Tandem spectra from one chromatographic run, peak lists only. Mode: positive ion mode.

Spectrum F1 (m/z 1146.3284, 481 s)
mass/charge  INTENSITY %
341.013  3
355.068  12
371.100  10
429.087  9
445.114  8
503.103  4
835.660  14
836.668  8
1111.278  8
1146.314  100

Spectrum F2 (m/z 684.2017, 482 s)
mass/charge  INTENSITY %
221.083  6
266.996  3
281.051  4
295.103  2
341.018  18
355.070  11
400.986  2
429.088  28
638.166  2
684.201  100

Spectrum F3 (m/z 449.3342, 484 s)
mass/charge  INTENSITY %
59.063  75
366.208  4
419.333  6
449.336  100

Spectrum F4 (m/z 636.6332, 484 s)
mass/charge  INTENSITY %
59.063  8
310.307  4
337.275  12
339.289  16
601.514  28
601.597  4
618.613  8
619.553  4
619.632  7
636.635  100

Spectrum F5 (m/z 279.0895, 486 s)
mass/charge  INTENSITY %
88.113  5
98.976  40
149.023  100
158.996  29
159.033  13
173.050  7
201.045  72
205.089  8
219.015  4
219.054  11

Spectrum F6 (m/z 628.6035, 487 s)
mass/charge  INTENSITY %
250.256  1
262.252  11
264.269  12
282.278  2
411.346  23
439.379  10
593.541  3
598.607  2
610.586  10
628.597  100

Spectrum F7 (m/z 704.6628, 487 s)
mass/charge  INTENSITY %
59.065  10
184.074  20
185.076  3
313.266  2
369.349  3
628.576  1
628.601  3
669.589  1
704.667  100

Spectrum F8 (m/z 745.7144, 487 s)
mass/charge  INTENSITY %
184.074  42
262.249  12
604.530  19
610.571  9
628.599  100
628.621  15
630.546  12
646.597  14
646.618  13
745.721  21

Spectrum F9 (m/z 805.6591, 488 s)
mass/charge  INTENSITY %
184.073  12
492.422  4
508.406  2
622.503  7
718.581  3
746.479  12
787.665  8
788.653  4
796.639  2
805.665  100

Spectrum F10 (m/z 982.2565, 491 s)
mass/charge  INTENSITY %
266.998  2
281.050  5
297.084  2
341.017  6
355.069  19
371.101  17
429.087  10
445.121  13
519.137  3
982.257  100

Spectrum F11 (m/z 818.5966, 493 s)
mass/charge  INTENSITY %
184.072  100
185.076  19
186.075  9
640.596  7
652.603  7
759.536  9
760.582  81
764.593  9
801.682  38
813.682  38

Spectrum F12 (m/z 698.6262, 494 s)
mass/charge  INTENSITY %
88.113  28
369.352  13
439.380  4
467.399  3
581.553  2
594.167  3
638.152  12
639.155  9
656.148  2
698.623  100

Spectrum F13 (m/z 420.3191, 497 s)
mass/charge  INTENSITY %
162.947  7
222.017  5
297.009  10
313.001  13
325.036  8
355.087  4
367.339  5
385.345  4
411.310  16
420.315  100

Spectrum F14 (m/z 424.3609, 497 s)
mass/charge  INTENSITY %
57.076  4
89.061  11
133.085  26
149.027  3
151.096  4
177.112  6
239.149  100
325.277  3
407.331  50
424.363  77

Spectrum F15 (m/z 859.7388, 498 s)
mass/charge  INTENSITY %
184.073  19
386.282  1
475.379  1
718.612  3
758.571  2
783.676  1
786.590  2
801.680  100
823.650  2

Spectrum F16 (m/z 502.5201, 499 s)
mass/charge  INTENSITY %
71.085  1
88.124  5
89.057  11
107.071  43
289.267  14
303.280  7
467.280  9
467.415  9
502.519  100

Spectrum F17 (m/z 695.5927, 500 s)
mass/charge  INTENSITY %
59.064  15
579.537  1
580.535  40
635.484  1
654.323  1
678.506  1
693.391  1
695.586  100

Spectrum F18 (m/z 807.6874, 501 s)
mass/charge  INTENSITY %
59.063  2
184.073  6
185.076  1
624.511  1
624.567  3
624.623  3
748.485  1
748.520  1
748.613  11
807.676  100

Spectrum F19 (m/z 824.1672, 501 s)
mass/charge  INTENSITY %
184.074  11
600.610  3
640.597  57
641.599  25
764.587  100
765.592  57
824.162  16

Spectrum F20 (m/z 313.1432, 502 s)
mass/charge  INTENSITY %
65.043  7
88.112  6
91.055  98
93.070  2
149.022  100
205.086  46
229.159  6
239.070  12
257.237  6
277.221  7

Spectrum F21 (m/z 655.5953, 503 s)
mass/charge  INTENSITY %
355.282  96
356.289  100
381.299  64
382.302  81
410.334  31
438.366  31
466.395  35
550.491  62
578.520  64
637.628  84

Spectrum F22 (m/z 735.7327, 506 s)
mass/charge  INTENSITY %
88.113  32
184.072  2
264.268  5
282.277  1
419.294  1
612.603  2
617.170  1
630.615  32
648.626  12
735.730  100

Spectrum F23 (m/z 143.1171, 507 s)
mass/charge  INTENSITY %
55.057  6
59.062  47
59.090  2
60.047  27
84.084  35
101.036  6
101.108  72
101.958  4
102.094  56
143.119  100

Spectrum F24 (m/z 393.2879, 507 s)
mass/charge  INTENSITY %
84.085  7
149.024  85
150.027  100
151.027  43
167.032  8
168.033  17
169.040  16
280.168  16
281.162  13
314.927  6

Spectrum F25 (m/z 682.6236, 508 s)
mass/charge  INTENSITY %
59.064  99
384.312  77
439.378  51
464.378  93
465.381  89
604.592  55
605.597  100
623.617  72
664.605  69
665.461  62

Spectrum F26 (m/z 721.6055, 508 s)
mass/charge  INTENSITY %
59.063  8
236.236  11
264.268  12
580.539  11
586.591  6
604.599  100
622.610  31
630.619  11
648.632  5
721.602  87

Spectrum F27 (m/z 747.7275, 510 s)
mass/charge  INTENSITY %
59.063  65
184.073  24
262.251  10
264.266  18
459.297  9
606.572  7
612.605  19
630.617  100
648.630  39
747.730  30

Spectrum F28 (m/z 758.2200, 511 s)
mass/charge  INTENSITY %
184.072  6
221.084  3
281.050  17
326.963  2
341.017  7
355.068  4
415.035  5
429.087  8
503.105  12
758.218  100

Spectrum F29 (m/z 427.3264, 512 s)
mass/charge  INTENSITY %
86.098  2
162.945  10
184.073  6
222.028  3
264.269  11
308.205  2
406.345  5
418.322  17
418.344  2
427.326  100

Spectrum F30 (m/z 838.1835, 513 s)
mass/charge  INTENSITY %
614.607  2
654.613  65
655.614  32
778.603  100
779.605  80
838.178  29

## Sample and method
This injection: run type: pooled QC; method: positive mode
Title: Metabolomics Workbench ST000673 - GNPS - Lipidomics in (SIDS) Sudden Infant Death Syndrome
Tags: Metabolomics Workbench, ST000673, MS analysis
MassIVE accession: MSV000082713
